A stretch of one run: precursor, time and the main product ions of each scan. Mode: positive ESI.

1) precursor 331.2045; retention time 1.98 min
[
314.1479,1000
149.0226,750
150.0254,465
91.0558,461
92.0583,403
205.0838,233
316.1842,199
206.0898,182
313.2681,154
98.9842,127
]

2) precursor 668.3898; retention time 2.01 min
[
668.3892,1000
609.3167,222
485.3223,125
608.3758,26
650.3855,20
184.0737,18
608.3208,16
608.3525,16
610.3658,14
650.3604,14
]

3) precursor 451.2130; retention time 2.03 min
[
451.2115,1000
369.2180,48
415.3169,42
433.3394,34
391.2405,30
398.3200,28
391.2489,24
415.3461,23
433.3615,22
184.0764,19
]

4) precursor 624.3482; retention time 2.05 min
[
439.3417,1000
483.3638,264
184.0727,143
606.3285,89
606.3809,66
606.3563,48
564.3332,35
364.2576,33
185.0794,33
358.1031,32
]

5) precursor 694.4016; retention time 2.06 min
[
694.4105,1000
579.5349,275
635.3313,115
511.3380,69
676.3964,66
184.0726,55
634.3682,35
636.4364,32
634.4092,24
636.4069,21
]

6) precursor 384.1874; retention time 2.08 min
[
384.1906,1000
349.3125,196
302.1409,152
367.3195,145
366.3287,134
367.2740,75
302.1575,63
367.3667,38
352.2908,37
301.1476,34
]

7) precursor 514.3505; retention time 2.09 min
[
514.3531,1000
453.2985,351
471.3143,177
455.3120,86
496.3489,57
247.1282,47
113.0592,44
229.0479,38
291.1566,28
454.2686,27
]

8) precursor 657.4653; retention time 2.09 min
[
657.4699,1000
279.1596,189
639.3932,103
379.2416,98
250.0879,79
59.0642,74
598.3257,67
640.3626,60
640.3874,58
268.1299,55
]

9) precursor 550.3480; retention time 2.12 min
[
550.3533,1000
364.2661,306
438.3021,186
279.1622,184
149.0208,116
205.0834,76
187.0982,75
266.2831,73
533.2910,49
390.2676,40
]

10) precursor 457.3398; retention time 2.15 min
[
457.3361,1000
296.1969,322
295.1934,242
59.0621,60
356.2135,54
356.2582,50
397.2871,43
422.3725,42
355.2149,39
379.3003,37
]

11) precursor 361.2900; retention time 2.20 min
[
361.2916,1000
301.2133,939
301.1386,173
163.0781,86
268.3015,49
344.2761,37
269.3122,36
256.2660,33
164.0794,33
262.1651,27
]

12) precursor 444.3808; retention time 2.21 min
[
59.0621,1000
184.0711,773
409.3691,542
391.3511,459
409.2664,411
427.3258,374
427.3861,360
426.3022,339
359.2927,330
426.3603,320
]

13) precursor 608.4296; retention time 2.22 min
[
608.4219,1000
184.0724,245
467.3752,26
482.3574,20
591.3285,17
313.1433,14
467.3351,14
390.2677,13
590.3532,13
606.4703,11
]

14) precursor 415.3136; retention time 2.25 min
[
295.1950,1000
355.2162,233
397.3111,71
]

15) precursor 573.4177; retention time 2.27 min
[
573.4130,1000
453.1859,108
513.2144,27
426.3233,20
261.0397,13
445.7414,12
514.2908,11
295.1949,10
261.0563,9
530.2824,9
]

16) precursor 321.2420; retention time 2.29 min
[
321.2467,1000
303.2340,921
304.2337,289
95.0865,186
207.2106,69
257.2244,58
191.1071,55
285.2201,45
145.1017,42
123.1161,37
]

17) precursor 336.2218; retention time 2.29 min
[
295.1953,1000
319.2638,40
151.0917,24
193.1277,23
149.0247,23
319.2002,22
301.1736,21
]

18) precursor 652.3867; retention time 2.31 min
[
652.3851,1000
467.3734,345
551.4302,138
295.1956,86
593.3256,58
341.3028,45
634.3900,42
184.0716,35
449.3566,32
634.3575,32
]

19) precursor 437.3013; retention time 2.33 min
[
437.3021,1000
377.1990,291
295.1927,177
377.1273,112
261.0406,32
184.0739,27
217.0541,22
395.2008,11
355.2167,10
336.2393,9
]

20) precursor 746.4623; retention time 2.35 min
[
746.4592,1000
688.4497,155
184.0719,110
686.3710,24
728.4795,24
728.4089,14
728.4413,13
561.3976,12
687.4390,11
561.4261,11
]

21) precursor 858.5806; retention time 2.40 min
[
840.5287,1000
184.0727,730
800.5073,504
840.5793,498
841.4683,163
822.4998,145
800.4563,118
675.4617,115
823.4772,109
799.4860,92
]

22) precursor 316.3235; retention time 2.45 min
[
256.2617,1000
299.2569,469
281.2472,304
106.0880,234
257.2474,168
256.9570,130
231.2060,109
298.2498,99
71.0912,92
245.2300,67
]

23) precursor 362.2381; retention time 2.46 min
[
321.2098,1000
309.2454,146
327.2572,124
345.2734,122
283.2653,86
302.1459,84
295.2281,79
225.1498,66
345.2214,60
345.2614,52
]

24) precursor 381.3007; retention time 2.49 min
[
321.2112,1000
102.1277,99
363.3163,65
322.2170,58
363.2921,55
103.1302,39
289.2581,29
340.1910,28
320.1901,26
252.0492,23
]

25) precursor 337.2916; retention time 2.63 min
[
59.0628,1000
337.2905,672
279.0924,27
319.3089,21
]

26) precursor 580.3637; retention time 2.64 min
[
580.3624,1000
439.3416,762
302.1434,362
301.1404,358
562.3562,83
184.0724,47
395.3208,27
]

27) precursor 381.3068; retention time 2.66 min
[
381.3050,1000
363.3057,365
102.1275,163
103.1318,63
211.1506,43
289.2558,40
209.1291,34
225.1633,34
311.2507,33
195.1173,32
]

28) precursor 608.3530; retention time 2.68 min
[
467.3394,1000
341.3056,294
184.0728,157
449.3678,147
313.1468,77
590.3885,60
591.3695,37
205.0861,35
482.3268,34
464.3097,33
]

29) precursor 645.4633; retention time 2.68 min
[
645.4572,1000
504.3821,684
636.9546,371
504.3412,278
610.4344,276
560.3781,251
586.3610,228
627.3798,221
478.3615,193
372.2126,170
]

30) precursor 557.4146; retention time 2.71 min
[
548.9033,1000
372.2330,668
221.1393,554
540.4227,536
313.3097,449
279.0900,424
177.1098,380
133.0824,350
371.2368,343
301.1371,320
]

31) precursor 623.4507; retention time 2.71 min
[
482.3561,1000
184.0713,349
481.3491,133
185.0747,124
614.9334,52
133.0837,46
605.4106,44
327.0905,32
215.0939,29
341.3081,25
]

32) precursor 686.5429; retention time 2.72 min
[
686.5356,1000
669.5099,118
391.2814,43
184.0727,43
669.3133,41
627.3425,29
503.3439,23
343.3206,23
149.0214,21
551.2266,19
]

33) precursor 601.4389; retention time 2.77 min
[
221.1435,1000
592.9374,910
454.3599,558
301.1446,519
472.2966,406
541.2350,391
541.2473,391
59.0645,357
540.1852,347
460.3552,321
]

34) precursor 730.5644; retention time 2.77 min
[
730.5631,1000
545.4268,444
184.0750,273
672.4471,181
713.5463,130
712.4715,107
357.2963,94
658.4459,88
712.4130,79
672.4705,67
]

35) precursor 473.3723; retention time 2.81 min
[
59.0628,1000
430.3032,725
413.2718,452
406.3430,416
413.3040,387
438.3415,332
424.1355,327
456.3113,271
438.3799,266
88.1083,234
]

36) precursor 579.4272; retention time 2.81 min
[
301.1403,1000
579.4238,119
519.2418,24
]

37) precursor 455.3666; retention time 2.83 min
[
321.2077,1000
59.0633,275
414.2636,238
395.2488,215
335.2210,198
184.0757,153
438.3727,127
395.3093,103
395.2850,60
414.2481,53
]

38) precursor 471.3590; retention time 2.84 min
[
59.0620,1000
184.0674,514
113.0600,460
454.2305,425
428.2943,330
436.3921,250
88.1130,206
453.3706,170
395.3135,159
324.7071,144
]

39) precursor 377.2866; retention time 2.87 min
[
256.9620,1000
173.0964,222
317.0135,168
217.0526,128
360.3026,120
294.2111,108
261.0397,102
225.1288,99
342.3173,92
263.1439,88
]

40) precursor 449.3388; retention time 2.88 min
[
449.3371,1000
59.0625,406
376.3262,71
414.3086,55
184.0693,52
431.3847,27
367.2857,25
171.1511,21
431.3700,20
376.3471,19
]

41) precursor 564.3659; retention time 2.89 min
[
564.3635,1000
392.2910,288
504.2726,246
173.0806,158
443.2224,109
423.3441,50
294.3092,34
546.3436,24
547.3665,23
399.3351,22
]

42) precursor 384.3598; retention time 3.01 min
[
59.0622,1000
302.1430,686
367.3145,449
102.1274,442
366.3268,433
367.2593,241
367.2806,229
367.3556,169
352.2980,165
349.3102,164
]

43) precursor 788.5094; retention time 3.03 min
[
788.5174,1000
770.4927,148
752.4812,48
184.0709,48
364.2612,40
771.5854,36
603.5349,32
389.2297,26
647.4855,23
770.5548,23
]

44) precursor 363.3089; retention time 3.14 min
[
328.2929,1000
346.3026,586
254.2544,198
272.2642,48
253.2516,43
327.2902,40
57.0720,26
71.0874,22
]

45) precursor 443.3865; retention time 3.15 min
[
323.2247,1000
309.2086,374
425.3709,320
383.2483,278
443.3832,145
256.2630,108
123.1159,41
322.3132,39
378.3734,39
341.2334,30
]

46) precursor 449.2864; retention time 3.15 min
[
367.2804,1000
59.0624,508
449.2817,444
389.2636,401
104.9914,96
389.2923,77
184.0743,74
315.2252,64
431.3906,38
307.2403,26
]

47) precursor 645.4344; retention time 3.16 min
[
301.1404,1000
645.4349,330
367.2820,140
301.0691,31
]

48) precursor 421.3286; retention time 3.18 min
[
421.3282,1000
403.3549,152
339.2031,89
184.0752,30
380.2377,29
59.0632,28
309.2188,26
376.2478,25
143.1543,23
338.1947,15
]

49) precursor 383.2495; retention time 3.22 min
[
323.2262,1000
383.2547,292
301.1438,65
365.3201,61
324.2226,23
]

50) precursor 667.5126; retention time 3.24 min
[
667.5165,1000
323.2249,525
607.4993,504
309.2108,148
383.2466,54
323.3137,49
552.5029,37
649.4366,27
607.3976,20
351.3076,20
]

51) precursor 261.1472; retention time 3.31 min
[
98.9741,1000
140.0059,426
158.9912,262
99.9770,236
159.0361,210
160.0019,175
244.1907,173
59.0605,149
159.0297,140
]

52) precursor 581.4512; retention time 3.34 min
[
581.4539,1000
59.0640,138
303.1467,113
301.1411,103
302.1442,88
393.3084,27
521.2234,26
564.4312,22
463.3120,20
440.3596,19
]

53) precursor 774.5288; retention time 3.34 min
[
774.5287,1000
756.5144,216
184.0728,151
738.5121,28
674.4397,25
738.5413,13
633.4703,10
738.4731,9
364.2605,9
383.3205,9
]

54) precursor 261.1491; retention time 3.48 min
[
98.9753,1000
140.0018,587
99.9797,335
159.9985,201
159.0299,178
226.1790,159
244.1953,138
59.0615,135
160.0340,134
158.9943,89
]

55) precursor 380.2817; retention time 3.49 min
[
102.1272,1000
251.0447,146
339.2832,63
195.1187,53
363.3161,42
60.0836,42
232.0739,39
149.0210,29
279.1651,28
363.1767,24
]

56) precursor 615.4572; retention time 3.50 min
[
615.4565,1000
606.9431,165
607.4415,77
133.0867,46
177.1091,37
89.0610,33
480.8017,31
341.3463,22
591.3571,18
221.1373,16
]

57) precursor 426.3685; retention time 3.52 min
[
426.3667,1000
59.0620,463
391.3528,187
409.3762,100
409.3570,85
408.4019,32
366.3484,31
409.3195,24
102.1265,24
391.3876,24
]

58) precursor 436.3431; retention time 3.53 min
[
436.3465,1000
391.2854,374
149.0229,334
419.3677,155
279.1595,106
167.0333,83
401.3396,80
377.1225,75
383.3322,67
419.2924,57
]

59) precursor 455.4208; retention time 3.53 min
[
414.2694,1000
88.1127,416
455.4231,415
59.0637,55
413.2613,49
438.3658,39
302.1411,36
397.2945,35
302.1541,29
395.0919,27
]

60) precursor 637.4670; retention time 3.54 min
[
637.4578,1000
133.0883,34
413.2653,33
517.3348,30
341.3431,27
415.1985,27
628.9629,16
184.0881,13
59.0647,10
577.4099,8
]

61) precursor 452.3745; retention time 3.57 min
[
435.3484,1000
343.3010,328
417.3311,201
59.0635,96
239.1511,59
361.3134,43
131.0877,41
121.1019,40
393.2927,37
217.1970,36
]

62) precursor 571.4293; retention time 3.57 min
[
571.4285,1000
562.9164,231
563.4214,115
133.0844,80
413.2644,63
89.0606,44
569.6000,34
221.1431,30
177.1065,29
341.3474,28
]

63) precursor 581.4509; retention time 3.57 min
[
581.4497,1000
59.0628,191
301.1401,134
302.1506,131
303.1524,57
564.4644,30
303.1316,11
303.1643,11
271.1098,5
]

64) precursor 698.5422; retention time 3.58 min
[
680.4473,1000
311.2941,876
663.4820,855
557.4577,724
184.0726,701
557.4122,633
493.4060,568
636.3912,516
458.2298,410
399.2520,204
]

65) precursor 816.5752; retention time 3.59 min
[
816.5697,1000
798.5571,201
184.0732,110
780.5256,24
657.5093,22
675.5142,17
639.5013,11
392.2943,6
758.5230,6
]

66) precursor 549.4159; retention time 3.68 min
[
549.4155,1000
489.2612,214
540.9067,214
317.1088,89
541.4025,78
177.1105,62
133.0843,43
377.1250,41
547.3194,36
414.7574,33
]

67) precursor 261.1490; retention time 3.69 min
[
98.9762,1000
140.0016,276
160.0335,258
261.1465,235
99.9797,233
158.9914,220
141.0073,173
201.0711,124
159.0272,110
159.0396,110
]

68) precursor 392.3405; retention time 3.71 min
[
149.0228,1000
150.0258,514
167.0332,126
280.1617,75
168.0363,61
279.1576,39
71.0866,35
113.1326,24
262.1509,22
121.0283,22
]

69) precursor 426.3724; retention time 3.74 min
[
426.3676,1000
409.3676,557
391.3583,408
59.0635,303
373.3485,148
375.1837,119
349.1666,115
408.3861,109
357.1808,73
137.1362,63
]

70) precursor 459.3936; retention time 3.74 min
[
459.3909,1000
59.0630,588
69.0462,335
301.1447,282
442.3634,94
399.3253,84
133.0889,48
391.3023,44
382.3500,44
316.1876,40
]

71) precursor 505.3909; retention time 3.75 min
[
505.3909,1000
496.8777,493
133.0862,101
221.1350,75
459.2719,70
497.3908,62
432.3998,61
362.2210,46
470.3633,41
177.1160,40
]

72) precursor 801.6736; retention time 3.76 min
[
783.5379,1000
401.3417,506
184.0727,427
765.5132,205
392.2861,120
642.4830,92
394.3055,84
392.2598,73
660.4941,56
743.4490,56
]

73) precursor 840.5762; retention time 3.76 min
[
840.5721,1000
822.5647,145
184.0726,105
699.5266,20
804.5181,10
781.4940,9
782.5521,9
681.4988,8
655.5673,7
782.5196,7
]

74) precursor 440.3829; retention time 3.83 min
[
405.3715,1000
423.3756,785
423.2609,413
180.9795,259
59.0621,185
184.0744,170
423.3049,142
380.1279,135
198.9859,132
88.1143,120
]

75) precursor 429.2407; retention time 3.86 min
[
429.2395,1000
184.0735,91
59.0621,70
412.3544,70
86.0928,26
394.2417,25
394.3763,25
397.2362,19
320.3026,17
185.0754,13
]

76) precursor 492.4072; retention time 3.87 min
[
102.1276,1000
492.4006,895
475.3072,379
363.1742,234
419.2387,153
307.1086,94
149.0231,44
251.0469,42
101.1078,37
391.2933,28
]

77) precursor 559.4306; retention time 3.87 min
[
59.0630,1000
524.4359,733
486.3939,471
374.2279,446
468.3864,312
412.3147,211
486.4139,191
123.1182,160
527.4050,159
291.1531,148
]

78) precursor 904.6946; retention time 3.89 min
[
887.3740,1000
904.6900,649
888.3803,173
769.2991,50
845.4949,39
887.6655,31
387.2910,27
]

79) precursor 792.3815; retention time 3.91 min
[
775.3536,1000
792.3804,172
657.2746,120
697.3049,86
651.4628,41
184.0724,33
]

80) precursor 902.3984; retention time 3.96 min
[
885.3665,1000
886.3679,292
887.3137,185
887.7648,156
767.2886,144
807.3201,122
902.3934,119
689.2423,64
649.2111,57
882.5412,27
]

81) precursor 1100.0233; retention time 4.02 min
[
885.3670,1000
907.3516,923
886.3780,289
908.3539,269
1100.0171,177
887.3694,125
904.8778,120
902.4037,119
905.3696,83
888.3928,46
]

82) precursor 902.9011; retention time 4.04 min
[
886.3712,1000
885.3676,805
768.2932,117
767.2905,100
808.3250,99
887.3695,72
807.3223,71
689.2437,44
902.8993,44
690.2473,41
]

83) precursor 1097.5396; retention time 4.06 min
[
885.3688,1000
902.3951,276
886.3718,275
903.3982,59
902.8982,54
767.2901,34
391.2844,33
807.3200,22
1097.5322,21
]

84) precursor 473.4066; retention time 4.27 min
[
413.2630,1000
473.4085,564
59.0629,227
414.2815,73
455.3953,48
301.1436,34
424.3502,33
88.1125,33
415.2904,27
414.2519,22
]

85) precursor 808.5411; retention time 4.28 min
[
808.5463,1000
790.5427,161
309.2431,128
385.2729,124
184.0720,56
401.2659,42
791.4868,31
749.4861,25
542.2899,24
773.4785,23
]

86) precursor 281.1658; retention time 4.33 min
[
151.0278,1000
150.0266,752
149.0233,582
207.0892,165
206.0848,70
122.0321,44
121.0279,42
123.0333,40
205.0848,38
]

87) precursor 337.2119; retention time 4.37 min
[
59.0630,1000
337.2133,571
309.3016,120
216.9421,27
279.0898,26
279.1126,22
]

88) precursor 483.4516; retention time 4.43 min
[
483.4496,1000
88.1125,648
466.3911,232
423.3473,126
59.0617,109
465.4075,99
425.3384,71
442.3046,65
397.2904,46
270.2794,38
]

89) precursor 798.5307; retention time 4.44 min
[
780.5543,1000
184.0728,287
391.2837,129
657.5093,33
639.4963,32
149.0234,29
]

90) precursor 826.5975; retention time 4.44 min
[
826.5930,1000
808.5665,181
184.0732,106
641.5162,62
767.5410,27
667.5203,26
790.5347,16
726.4992,15
643.5508,13
768.5324,9
]

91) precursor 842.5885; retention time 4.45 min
[
842.5905,1000
824.5751,192
184.0727,117
505.4744,16
701.5287,13
806.5573,10
782.5470,7
659.4615,7
683.5284,6
839.9003,6
]

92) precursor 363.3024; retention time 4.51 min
[
363.3075,1000
251.0476,236
149.0249,130
157.0994,117
346.2580,85
159.1154,68
195.1194,45
280.1713,42
280.1947,42
194.1132,42
]

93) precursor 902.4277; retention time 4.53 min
[
885.3813,1000
902.4158,175
767.2985,60
844.5940,39
807.3207,27
]

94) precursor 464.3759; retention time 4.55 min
[
429.2507,1000
447.4042,591
464.3755,468
74.0983,138
180.9984,82
249.0623,74
447.2609,63
447.3303,56
423.3290,51
331.1374,43
]

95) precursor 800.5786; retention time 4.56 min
[
800.5703,1000
782.5585,434
184.0729,140
641.5157,119
764.5248,37
392.2870,28
659.5260,24
341.3046,11
797.9933,9
]

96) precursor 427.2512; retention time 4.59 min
[
427.2516,1000
179.0022,238
164.9843,134
247.0605,124
261.0771,41
329.1384,33
409.3679,30
410.3625,26
410.4004,26
194.9947,26
]

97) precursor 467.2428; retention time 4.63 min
[
467.2427,1000
449.4126,29
407.2748,20
59.0599,18
123.1201,11
249.1798,11
74.0947,9
450.4140,7
435.4022,7
432.2449,7
]

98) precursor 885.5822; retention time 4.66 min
[
385.2737,1000
386.2774,973
868.5205,396
850.5090,222
832.4991,53
696.5070,31
827.5936,26
]

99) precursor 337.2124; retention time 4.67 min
[
59.0631,1000
337.2140,498
]

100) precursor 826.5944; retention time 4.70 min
[
826.5895,1000
808.5787,285
184.0714,129
667.5262,53
391.2821,31
641.5161,27
419.3156,26
685.5372,20
790.5385,19
386.2726,12
]

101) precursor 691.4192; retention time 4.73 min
[
413.2654,1000
184.0734,319
301.1407,319
691.4201,275
]

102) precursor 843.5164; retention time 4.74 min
[
361.2738,1000
385.2730,943
184.0737,608
825.5065,244
825.5723,226
825.6061,135
506.2346,124
785.5557,99
702.5447,77
185.0756,76
]

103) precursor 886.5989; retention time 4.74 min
[
387.2887,1000
385.2733,923
869.5338,340
851.5231,128
697.5190,64
]

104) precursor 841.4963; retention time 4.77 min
[
841.5043,1000
481.2318,127
184.0737,82
505.2371,52
823.5726,26
457.2342,26
383.2529,19
783.5673,19
823.6287,10
765.5454,9
]

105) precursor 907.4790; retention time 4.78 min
[
907.4833,1000
517.4711,814
503.1884,160
505.2003,156
521.2024,44
849.5849,31
523.2183,30
]

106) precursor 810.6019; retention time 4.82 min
[
792.5806,1000
184.0719,350
625.5211,78
752.5201,63
669.5453,44
621.4902,43
403.2857,32
401.2758,31
651.5339,27
544.2982,26
]

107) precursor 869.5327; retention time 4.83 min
[
869.5403,1000
387.2888,697
385.2743,469
184.0724,56
851.5087,52
697.5170,38
851.5437,37
509.2534,27
811.5580,27
811.6060,24
]

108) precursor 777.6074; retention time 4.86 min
[
777.5983,1000
718.5398,103
594.5444,89
184.0736,77
256.2645,24
337.2759,19
339.2910,19
359.2548,15
759.5780,13
759.5502,10
]

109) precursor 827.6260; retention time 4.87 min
[
827.6234,1000
768.5538,132
644.5609,117
809.5858,58
184.0730,38
256.2634,19
387.2896,18
361.2728,10
668.5324,7
]

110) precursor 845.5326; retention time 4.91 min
[
845.5402,1000
387.2893,291
361.2747,209
363.2883,122
385.2741,86
786.4781,51
827.5203,42
673.5193,28
184.0735,27
389.3075,22
]

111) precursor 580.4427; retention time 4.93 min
[
580.4509,1000
301.1417,180
302.1453,156
59.0641,22
439.3435,16
562.4727,13
184.0721,10
527.5037,6
]

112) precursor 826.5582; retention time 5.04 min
[
808.5869,1000
184.0729,388
387.2886,357
325.2741,346
809.5342,146
768.5601,62
667.5367,55
791.5155,47
641.5021,36
373.2708,34
]

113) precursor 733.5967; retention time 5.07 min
[
675.5399,1000
184.0723,218
548.4786,58
592.4941,47
59.0634,44
455.3114,23
715.5278,21
]

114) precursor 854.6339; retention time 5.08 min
[
796.5441,1000
836.6075,473
184.0730,247
669.5432,225
651.5294,110
795.5737,75
836.5415,59
390.3066,38
671.5833,35
794.5668,31
]

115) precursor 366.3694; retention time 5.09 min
[
88.1136,1000
366.3712,632
284.2954,248
279.0974,21
]

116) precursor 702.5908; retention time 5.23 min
[
184.0729,1000
185.0760,259
684.5515,66
124.9996,34
700.3207,26
]

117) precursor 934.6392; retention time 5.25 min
[
934.6402,1000
749.4266,183
693.3657,123
527.2966,93
731.4174,77
637.2996,75
805.4877,64
471.2368,53
675.3502,48
581.2358,47
]

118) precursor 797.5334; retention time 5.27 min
[
797.5403,1000
339.2897,862
361.2725,536
519.4882,100
779.5312,87
184.0727,46
625.5202,33
739.5519,23
269.2221,21
313.2722,19
]

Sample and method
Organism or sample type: Mus musculus
Method: QTOF positive mode
Material: macrophages
Genotype: RAGE knockout
Data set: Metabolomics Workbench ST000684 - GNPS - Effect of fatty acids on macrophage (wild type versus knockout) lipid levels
